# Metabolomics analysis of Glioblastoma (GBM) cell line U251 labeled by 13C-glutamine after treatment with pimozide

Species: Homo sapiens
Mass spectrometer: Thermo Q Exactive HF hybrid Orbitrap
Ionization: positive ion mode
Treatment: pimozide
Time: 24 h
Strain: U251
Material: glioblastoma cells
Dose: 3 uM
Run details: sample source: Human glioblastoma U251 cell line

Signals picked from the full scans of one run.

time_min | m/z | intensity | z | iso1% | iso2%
7.29 | 361.125 | 6.8e5 | 1 | 18 | -
7.29 | 383.028 | 6.2e5 | - | - | -
7.29 | 435.161 | 4.0e5 | - | - | -
7.29 | 519.003 | 3.9e5 | - | - | -
7.29 | 341.156 | 2.9e5 | - | - | -
7.29 | 475.191 | 1.8e5 | - | - | -
7.29 | 459.221 | 1.8e5 | - | - | -
7.31 | 554.962 | 3.1e5 | - | - | -
7.31 | 500.991 | 2.3e5 | - | - | -
7.31 | 352.959 | 2.2e5 | - | - | -
7.31 | 294.938 | 1.9e5 | - | - | -
7.31 | 444.929 | 2.0e5 | - | - | -
7.31 | 568.977 | 1.8e5 | - | - | -
7.32 | 540.948 | 2.7e5 | - | - | -
7.33 | 420.946 | 1.7e5 | - | - | -
7.34 | 664.114 | 1.4e6 | 1 | 25 | 6
7.34 | 708.077 | 4.7e5 | 1 | 23 | -
7.34 | 332.561 | 8.1e5 | 2 | 27 | -
7.34 | 686.094 | 7.2e5 | 1 | 32 | -
7.34 | 260.026 | 7.1e5 | 1 | 8 | -
7.35 | 328.013 | 1.7e5 | - | - | -
7.35 | 342.029 | 2.0e5 | - | - | -
7.35 | 238.045 | 1.3e6 | - | - | -
7.36 | 173.021 | 1.3e6 | - | - | -
7.36 | 238.966 | 4.3e5 | - | - | -
7.36 | 195.003 | 1.4e6 | - | - | -
7.36 | 98.984 | 1.1e6 | - | - | -
7.36 | 216.984 | 8.1e5 | - | - | -
7.39 | 410.003 | 3.2e5 | 1 | 14 | -
7.39 | 360.032 | 1.9e5 | - | - | -
7.39 | 431.985 | 1.8e5 | - | - | -
7.39 | 366.039 | 1.4e6 | 1 | 13 | 3
7.39 | 388.022 | 6.6e5 | - | - | -
7.42 | 244.011 | 3.8e5 | - | - | -
7.43 | 274.042 | 7.4e5 | 1 | 8 | -
7.43 | 296.024 | 5.4e5 | - | - | -
7.43 | 310.039 | 4.6e5 | - | - | -
7.43 | 288.058 | 3.5e5 | - | - | -
7.43 | 193.982 | 2.2e5 | - | - | -
7.43 | 146.981 | 2.0e5 | - | - | -
7.43 | 378.027 | 1.9e5 | - | - | -
7.43 | 281.993 | 1.7e5 | - | - | -
7.43 | 204.004 | 5.2e5 | - | - | -
7.43 | 324.044 | 1.9e5 | - | - | -
7.43 | 286.006 | 1.8e5 | - | - | -
7.43 | 181.018 | 3.6e5 | - | - | -
7.43 | 180.015 | 2.1e5 | - | - | -
7.43 | 91.049 | 2.7e5 | - | - | -
7.43 | 267.978 | 1.9e5 | - | - | -
7.44 | 88.039 | 2.6e5 | - | - | -
7.44 | 199.990 | 6.1e5 | - | - | -
7.44 | 120.047 | 2.0e5 | - | - | -
7.44 | 271.991 | 1.9e5 | - | - | -
7.44 | 137.055 | 8.4e5 | - | - | -
7.44 | 116.034 | 2.2e5 | - | - | -
7.50 | 156.042 | 1.8e5 | - | - | -
7.51 | 225.131 | 1.7e5 | - | - | -
7.53 | 170.032 | 7.4e5 | 1 | 3 | -
7.53 | 277.988 | 5.0e5 | - | - | -
7.53 | 219.062 | 2.5e5 | - | - | -
7.53 | 467.042 | 2.4e5 | - | - | -
7.54 | 249.998 | 9.7e5 | 1 | 3 | 8
7.54 | 256.006 | 5.8e5 | - | - | -
7.54 | 231.988 | 3.2e5 | - | - | -
7.54 | 152.022 | 2.1e5 | - | - | -
7.54 | 136.048 | 1.3e6 | 1 | 3 | -
7.54 | 423.078 | 8.5e5 | 1 | 11 | -
7.54 | 445.060 | 7.3e5 | 1 | 13 | -
7.54 | 253.970 | 6.5e5 | - | - | -
7.54 | 259.978 | 4.9e5 | - | - | -
7.54 | 194.032 | 2.9e5 | - | - | -
7.54 | 359.991 | 2.5e5 | - | - | -
7.54 | 345.975 | 2.4e5 | - | - | -
7.54 | 338.009 | 2.3e5 | - | - | -
7.54 | 114.066 | 6.8e5 | - | - | -
7.54 | 164.930 | 3.3e5 | - | - | -
7.54 | 323.993 | 2.5e5 | - | - | -
7.55 | 369.248 | 7.9e5 | 1 | 20 | -
7.56 | 357.249 | 2.6e5 | - | - | -
7.56 | 185.128 | 1.1e6 | - | - | -
7.56 | 179.128 | 4.2e5 | 2 | 20 | -
7.57 | 185.630 | 2.3e5 | 2 | 13 | -
7.58 | 243.157 | 4.1e5 | - | - | -
7.60 | 69.045 | 2.4e5 | - | - | -
7.60 | 176.037 | 3.5e5 | - | - | -
7.61 | 301.104 | 3.3e5 | - | - | -
7.61 | 401.154 | 2.7e5 | 1 | 20 | -
7.61 | 343.114 | 2.6e5 | - | - | -
7.63 | 327.119 | 2.1e5 | - | - | -
7.64 | 283.018 | 1.9e5 | - | - | -
7.65 | 345.130 | 6.4e5 | - | - | -
7.65 | 299.089 | 5.3e5 | - | - | -
7.65 | 357.130 | 3.2e5 | - | - | -
7.65 | 357.055 | 2.2e5 | - | - | -
7.66 | 335.073 | 6.9e5 | 1 | 10 | -
7.66 | 674.031 | 1.9e5 | - | - | -
7.66 | 652.051 | 6.0e5 | 1 | 23 | 9
7.66 | 625.113 | 5.3e5 | - | - | -
7.66 | 190.971 | 3.4e5 | - | - | -
7.66 | 212.953 | 1.7e5 | - | - | -
7.66 | 168.989 | 6.4e5 | - | - | -
7.66 | 150.979 | 3.0e5 | - | - | -
7.67 | 204.086 | 4.0e5 | - | - | -
7.67 | 631.071 | 4.0e5 | - | - | -
7.67 | 271.115 | 4.7e5 | 1 | 14 | -
7.68 | 205.081 | 2.9e5 | - | - | -
7.69 | 283.094 | 2.5e5 | - | - | -
7.71 | 287.089 | 8.6e5 | - | - | -
7.72 | 299.121 | 6.0e5 | 1 | 13 | -
7.72 | 282.156 | 2.6e5 | - | - | -
7.73 | 180.904 | 2.8e5 | - | - | -
7.73 | 164.930 | 1.1e6 | - | - | -
7.73 | 168.064 | 1.9e5 | - | - | -
7.74 | 132.077 | 9.9e5 | 1 | 6 | -
7.74 | 249.071 | 3.8e5 | - | - | -
7.75 | 191.066 | 5.2e5 | 1 | 8 | -
7.75 | 382.865 | 2.1e5 | - | - | -
7.75 | 262.906 | 1.2e6 | - | - | -
7.75 | 278.880 | 3.1e5 | - | - | -
7.75 | 273.037 | 2.5e5 | 1 | 10 | -
7.75 | 124.937 | 1.8e5 | - | - | -
7.75 | 158.922 | 8.4e5 | - | - | -
7.75 | 360.883 | 4.0e5 | - | - | -
7.75 | 293.097 | 2.9e5 | - | - | -
7.76 | 144.982 | 2.8e5 | - | - | -
7.76 | 120.966 | 5.9e5 | - | - | -
7.76 | 116.010 | 3.6e5 | - | - | -
7.76 | 338.901 | 9.0e5 | - | - | -
7.76 | 204.086 | 7.4e5 | 1 | 8 | -
7.76 | 458.860 | 4.2e5 | - | - | -
7.76 | 186.076 | 3.6e5 | 1 | 9 | -
7.76 | 138.055 | 3.1e5 | - | - | -
7.76 | 256.899 | 3.0e5 | - | - | -
7.77 | 436.878 | 4.6e5 | - | - | -
7.78 | 274.014 | 3.3e5 | - | - | -
7.78 | 176.961 | 1.9e5 | - | - | -
7.78 | 428.036 | 9.0e5 | 1 | 14 | 4
7.79 | 142.026 | 3.0e5 | - | - | -
7.79 | 187.000 | 2.4e5 | - | - | -
7.79 | 278.159 | 2.3e5 | - | - | -
7.80 | 584.088 | 1.2e6 | 1 | 17 | 6
7.80 | 405.008 | 7.0e5 | 1 | 12 | 4
7.80 | 489.114 | 5.9e5 | 1 | 17 | -
7.80 | 589.043 | 5.7e5 | 1 | 21 | 6
7.80 | 258.109 | 3.1e5 | 1 | 11 | -
7.80 | 615.152 | 2.9e5 | 1 | 25 | -
7.80 | 135.066 | 2.8e5 | - | - | -
7.80 | 336.201 | 2.4e5 | 1 | 21 | -
7.80 | 352.196 | 1.8e5 | - | - | -
7.80 | 228.099 | 4.5e5 | - | - | -
7.80 | 172.120 | 1.8e5 | - | - | -
7.80 | 236.149 | 1.7e5 | 2 | 27 | -
7.80 | 198.027 | 1.7e5 | - | - | -
7.80 | 116.070 | 2.1e5 | - | - | -
7.80 | 153.077 | 1.9e5 | - | - | -
7.81 | 152.093 | 4.7e5 | - | - | -
7.81 | 324.058 | 2.9e5 | 1 | 12 | -
7.81 | 136.062 | 4.4e5 | - | - | -
7.81 | 263.123 | 2.4e5 | - | - | -
7.81 | 399.143 | 1.3e6 | 1 | 19 | -
7.81 | 268.104 | 7.8e5 | 1 | 10 | -
7.81 | 385.128 | 2.3e5 | 1 | 17 | -
7.82 | 422.035 | 3.1e5 | - | - | -
7.83 | 303.047 | 3.1e5 | - | - | -
7.85 | 180.105 | 2.9e5 | - | - | -
7.88 | 245.056 | 5.6e5 | 1 | 8 | -
7.89 | 343.114 | 1.8e5 | - | - | -
7.91 | 90.976 | 6.1e5 | - | - | -
7.92 | 187.000 | 1.1e6 | 1 | 5 | -
7.92 | 104.992 | 8.3e5 | - | - | -
7.92 | 197.079 | 3.2e5 | - | - | -
7.92 | 140.994 | 3.3e5 | - | - | -
7.92 | 208.982 | 4.4e5 | - | - | -
7.93 | 204.026 | 2.0e5 | - | - | -
7.93 | 145.066 | 2.1e5 | - | - | -
7.94 | 104.070 | 6.9e5 | - | - | -
7.94 | 246.181 | 1.2e6 | 1 | 12 | -
7.96 | 205.154 | 8.3e5 | 1 | 11 | -
7.97 | 160.180 | 2.2e5 | 1 | 10 | -
8.00 | 69.045 | 2.5e5 | - | - | -
8.01 | 312.099 | 7.3e5 | - | - | -
8.01 | 261.200 | 2.2e5 | - | - | -
8.01 | 307.082 | 1.3e6 | 2 | 26 | -
8.02 | 310.590 | 2.4e5 | 2 | 57 | -
8.02 | 308.081 | 1.8e5 | - | - | -
8.02 | 618.173 | 1.0e6 | 1 | 20 | 12
8.02 | 623.190 | 3.4e5 | 1 | 16 | 13
8.02 | 613.156 | 6.8e5 | 1 | 27 | 15
8.02 | 299.013 | 1.2e6 | - | - | -
8.03 | 294.058 | 6.6e5 | 1 | 8 | -
8.04 | 320.995 | 2.3e5 | - | - | -
8.06 | 175.144 | 1.8e5 | - | - | -
8.15 | 389.131 | 1.7e5 | 1 | 15 | -
8.19 | 170.092 | 2.6e5 | - | - | -
8.20 | 287.244 | 3.2e5 | 1 | 18 | -
8.20 | 405.008 | 2.3e5 | 1 | 12 | -
8.20 | 598.067 | 4.9e5 | 1 | 18 | 8
8.43 | 322.992 | 4.7e5 | - | - | -
8.43 | 362.984 | 3.0e5 | 1 | 10 | -
8.44 | 341.002 | 1.1e6 | - | - | -
8.44 | 358.029 | 2.3e5 | - | - | -
8.45 | 371.013 | 1.9e5 | - | - | -
8.46 | 243.026 | 1.9e5 | - | - | -
8.54 | 129.102 | 7.5e5 | - | - | -
8.54 | 148.110 | 2.8e5 | - | - | -
8.54 | 185.068 | 2.0e5 | - | - | -
8.55 | 191.076 | 4.9e5 | 1 | 8 | -
8.55 | 841.776 | 1.8e5 | - | - | -
8.55 | 84.081 | 1.0e6 | 1 | 8 | -
8.55 | 359.166 | 2.5e5 | - | - | -
8.56 | 172.144 | 4.8e5 | 1 | 10 | -
8.56 | 841.859 | 2.1e5 | - | - | -
8.63 | 194.032 | 5.5e5 | 1 | 8 | 9
8.64 | 200.040 | 2.7e5 | - | - | -
8.64 | 93.045 | 2.0e5 | - | - | -
8.65 | 157.073 | 4.6e5 | - | - | -
8.65 | 95.060 | 2.4e5 | - | - | -
8.67 | 69.045 | 2.5e5 | - | - | -
8.68 | 176.115 | 6.9e5 | - | - | -
8.68 | 158.092 | 3.7e5 | - | - | -
8.68 | 349.229 | 9.5e5 | 1 | 15 | -
8.68 | 130.097 | 4.1e5 | - | - | -
8.68 | 70.065 | 1.7e5 | - | - | -
8.69 | 155.974 | 2.1e5 | - | - | -
8.69 | 213.074 | 2.3e5 | - | - | -
8.70 | 309.165 | 1.9e5 | - | - | -
8.74 | 133.097 | 5.5e5 | 1 | 7 | -
8.74 | 116.070 | 4.8e5 | - | - | -
8.77 | 487.214 | 5.9e5 | 1 | 21 | -
8.77 | 325.160 | 3.7e5 | - | - | -
8.78 | 104.107 | 6.7e5 | 1 | 6 | -
8.81 | 269.108 | 1.7e5 | - | - | -
8.95 | 144.102 | 4.4e5 | 1 | 8 | -
9.00 | 265.112 | 2.7e5 | - | - | -
9.09 | 144.063 | 1.8e5 | - | - | -
9.11 | 159.149 | 2.2e5 | - | - | -
9.12 | 309.137 | 2.8e5 | - | - | -
9.12 | 222.112 | 4.1e5 | - | - | -
9.13 | 211.094 | 2.1e5 | - | - | -
9.16 | 180.088 | 2.0e5 | - | - | -
9.16 | 252.162 | 1.8e5 | - | - | -
9.16 | 136.062 | 4.2e5 | - | - | -
9.16 | 206.151 | 3.3e5 | 2 | 26 | -
9.17 | 204.123 | 1.0e6 | 1 | 9 | 4
9.17 | 88.112 | 3.5e5 | - | - | -
9.17 | 152.070 | 3.5e5 | - | - | -
9.17 | 420.761 | 3.3e5 | 2 | 51 | -
9.17 | 229.202 | 1.3e6 | 1 | 12 | -
9.18 | 453.766 | 4.3e5 | 2 | 54 | -
9.18 | 209.092 | 2.1e5 | - | - | -
9.19 | 129.052 | 5.1e5 | - | - | -
9.19 | 170.081 | 3.5e5 | - | - | -
9.19 | 158.154 | 8.3e5 | - | - | -
9.20 | 172.144 | 3.0e5 | - | - | -
9.20 | 218.186 | 1.7e5 | - | - | -
9.21 | 124.083 | 3.4e5 | - | - | -
9.21 | 202.180 | 7.7e5 | 1 | 13 | -
9.21 | 269.088 | 7.0e5 | 1 | 14 | -
9.21 | 327.140 | 5.3e5 | 1 | 16 | -
9.21 | 189.052 | 2.3e5 | - | - | -
9.21 | 342.151 | 1.9e5 | - | - | -
9.21 | 484.974 | 1.8e5 | - | - | -
9.21 | 252.109 | 1.0e6 | 1 | 7 | -
9.21 | 152.056 | 1.0e6 | 1 | 6 | -
9.22 | 168.123 | 7.6e5 | 1 | 6 | -
9.22 | 102.128 | 1.1e6 | - | - | -
9.23 | 89.071 | 2.2e5 | - | - | -
9.25 | 199.180 | 3.3e5 | 1 | 14 | -
9.26 | 185.165 | 9.7e5 | - | - | -
9.27 | 156.149 | 2.0e5 | - | - | -
9.27 | 502.002 | 2.8e5 | - | - | -
9.28 | 116.986 | 2.9e5 | - | - | -
9.29 | 158.012 | 4.1e5 | - | - | -
9.29 | 181.028 | 1.7e5 | - | - | -
9.30 | 112.112 | 1.9e5 | - | - | -
9.30 | 177.007 | 4.2e5 | - | - | -
9.30 | 218.033 | 2.5e5 | - | - | -
9.31 | 204.226 | 5.3e5 | - | - | -
9.36 | 177.102 | 2.1e5 | - | - | -
9.37 | 458.751 | 2.8e5 | 2 | 48 | -
9.38 | 419.165 | 1.7e5 | - | - | -
9.38 | 262.164 | 5.9e5 | 1 | 14 | -
9.38 | 280.090 | 5.2e5 | 1 | 11 | -
9.39 | 258.108 | 5.5e5 | 1 | 14 | -
9.41 | 140.002 | 9.6e5 | 1 | 4 | -
9.41 | 247.128 | 4.3e5 | - | - | -
9.41 | 472.253 | 1.9e5 | - | - | -
9.41 | 93.070 | 1.7e5 | - | - | -
9.41 | 131.049 | 9.9e5 | 1 | 11 | -
9.41 | 204.042 | 7.7e5 | - | - | -
9.41 | 283.115 | 4.4e5 | - | - | -
9.41 | 264.054 | 4.1e5 | - | - | -
9.41 | 278.159 | 2.5e5 | - | - | -
9.41 | 426.210 | 2.0e5 | - | - | -
9.41 | 118.065 | 1.9e5 | - | - | -
9.41 | 447.161 | 1.8e5 | - | - | -
9.41 | 488.248 | 1.8e5 | - | - | -
9.41 | 210.110 | 1.7e5 | - | - | -
9.41 | 493.225 | 1.7e5 | - | - | -
9.42 | 107.049 | 5.5e5 | - | - | -
9.42 | 228.099 | 2.7e5 | - | - | -
9.42 | 149.059 | 6.0e5 | - | - | -
9.42 | 91.054 | 3.5e5 | - | - | -
9.42 | 414.210 | 2.4e5 | - | - | -
9.42 | 500.248 | 1.8e5 | - | - | -
9.42 | 210.050 | 8.7e5 | - | - | -
9.42 | 419.190 | 3.1e5 | 1 | 18 | -
9.42 | 297.130 | 2.1e5 | - | - | -
9.42 | 121.078 | 1.8e5 | - | - | -
9.42 | 399.198 | 1.7e5 | - | - | -
9.43 | 131.156 | 2.7e5 | - | - | -
9.43 | 357.151 | 4.2e5 | - | - | -
9.43 | 431.188 | 2.1e5 | - | - | -
9.43 | 391.133 | 1.8e5 | - | - | -
9.43 | 369.151 | 2.5e5 | - | - | -
9.44 | 345.151 | 7.2e5 | - | - | -
9.44 | 88.112 | 4.1e5 | - | - | -
9.44 | 373.124 | 3.5e5 | - | - | -
9.44 | 435.161 | 2.8e5 | - | - | -
9.44 | 415.165 | 1.8e5 | - | - | -
9.44 | 459.222 | 2.2e5 | - | - | -
9.44 | 158.996 | 4.5e5 | - | - | -
9.45 | 341.156 | 3.3e5 | - | - | -
9.45 | 359.167 | 2.8e5 | - | - | -
9.45 | 419.165 | 1.8e5 | - | - | -
9.45 | 132.165 | 2.6e5 | - | - | -
9.45 | 336.250 | 1.9e5 | - | - | -
9.45 | 529.984 | 1.8e5 | - | - | -
9.45 | 200.023 | 7.0e5 | - | - | -
9.45 | 361.125 | 5.3e5 | 1 | 16 | -
9.45 | 246.156 | 2.4e5 | - | - | -
9.46 | 345.130 | 4.5e5 | - | - | -
9.46 | 174.149 | 2.4e5 | - | - | -
9.47 | 172.144 | 4.2e5 | - | - | -
9.47 | 157.141 | 2.4e5 | - | - | -
9.47 | 357.130 | 2.2e5 | - | - | -
9.48 | 285.130 | 4.0e5 | - | - | -
9.48 | 100.075 | 1.4e6 | 1 | 6 | -
9.48 | 299.089 | 4.1e5 | - | - | -
9.48 | 375.141 | 1.7e5 | - | - | -
9.49 | 271.115 | 8.0e5 | - | - | -
9.49 | 343.171 | 2.2e5 | - | - | -
9.49 | 283.094 | 1.7e5 | - | - | -
9.52 | 253.104 | 1.7e5 | - | - | -
9.52 | 269.136 | 2.9e5 | - | - | -
9.53 | 301.104 | 2.5e5 | - | - | -
9.54 | 385.235 | 2.1e5 | - | - | -
9.56 | 369.187 | 1.7e5 | - | - | -
9.57 | 423.232 | 2.7e5 | 2 | 48 | -
9.59 | 364.741 | 4.6e5 | 2 | 33 | -
9.59 | 320.096 | 4.1e5 | - | - | -
9.59 | 336.069 | 2.4e5 | - | - | -
9.59 | 298.114 | 2.4e5 | - | - | -
9.61 | 168.123 | 9.0e5 | - | - | -
9.63 | 189.052 | 2.5e5 | - | - | -
9.63 | 174.160 | 2.6e5 | - | - | -
9.67 | 160.075 | 2.1e5 | - | - | -
9.67 | 267.120 | 2.9e5 | - | - | -
9.67 | 206.084 | 2.3e5 | - | - | -
9.68 | 130.134 | 3.0e5 | - | - | -
9.69 | 271.074 | 1.2e6 | 1 | 12 | -
9.70 | 100.075 | 5.4e5 | - | - | -
9.73 | 237.087 | 1.9e5 | - | - | -
9.75 | 137.096 | 3.7e5 | - | - | -
9.75 | 458.751 | 4.0e5 | 2 | 48 | -
9.76 | 209.078 | 1.7e5 | - | - | -
9.78 | 157.974 | 1.2e6 | - | - | -
9.78 | 177.980 | 2.4e5 | - | - | -
9.78 | 199.001 | 1.3e6 | 1 | 8 | 40
9.78 | 175.985 | 5.5e5 | - | - | -
9.79 | 159.970 | 4.5e5 | - | - | -
9.84 | 266.124 | 1.9e5 | - | - | -
9.84 | 311.146 | 2.7e5 | - | - | -
9.86 | 326.145 | 1.9e5 | - | - | -
9.86 | 240.101 | 2.4e5 | - | - | -
9.86 | 115.086 | 4.1e5 | - | - | -
9.89 | 146.154 | 3.1e5 | - | - | -
9.95 | 208.133 | 2.6e5 | - | - | -
9.97 | 279.091 | 1.9e5 | - | - | -
9.97 | 234.181 | 1.1e6 | - | - | -
9.99 | 287.089 | 6.3e5 | - | - | -
9.99 | 313.161 | 2.1e5 | - | - | -
9.99 | 329.156 | 7.1e5 | - | - | -
9.99 | 385.183 | 3.1e5 | - | - | -
9.99 | 211.094 | 2.2e5 | - | - | -
10.05 | 199.127 | 2.9e5 | 2 | 33 | -
10.06 | 298.186 | 9.4e5 | - | - | -
10.06 | 351.184 | 8.8e5 | - | - | -
10.07 | 138.091 | 1.2e6 | - | - | -
10.07 | 103.123 | 2.5e5 | - | - | -
10.08 | 86.096 | 2.1e5 | - | - | -
10.09 | 173.128 | 4.7e5 | - | - | -
10.10 | 122.096 | 3.0e5 | - | - | -
10.10 | 403.194 | 4.4e5 | - | - | -
10.10 | 419.190 | 3.2e5 | - | - | -
10.10 | 239.175 | 2.3e5 | - | - | -
10.10 | 489.230 | 1.9e5 | - | - | -
10.10 | 401.178 | 1.9e5 | - | - | -
10.11 | 352.193 | 3.3e5 | - | - | -
10.11 | 324.200 | 2.8e5 | - | - | -
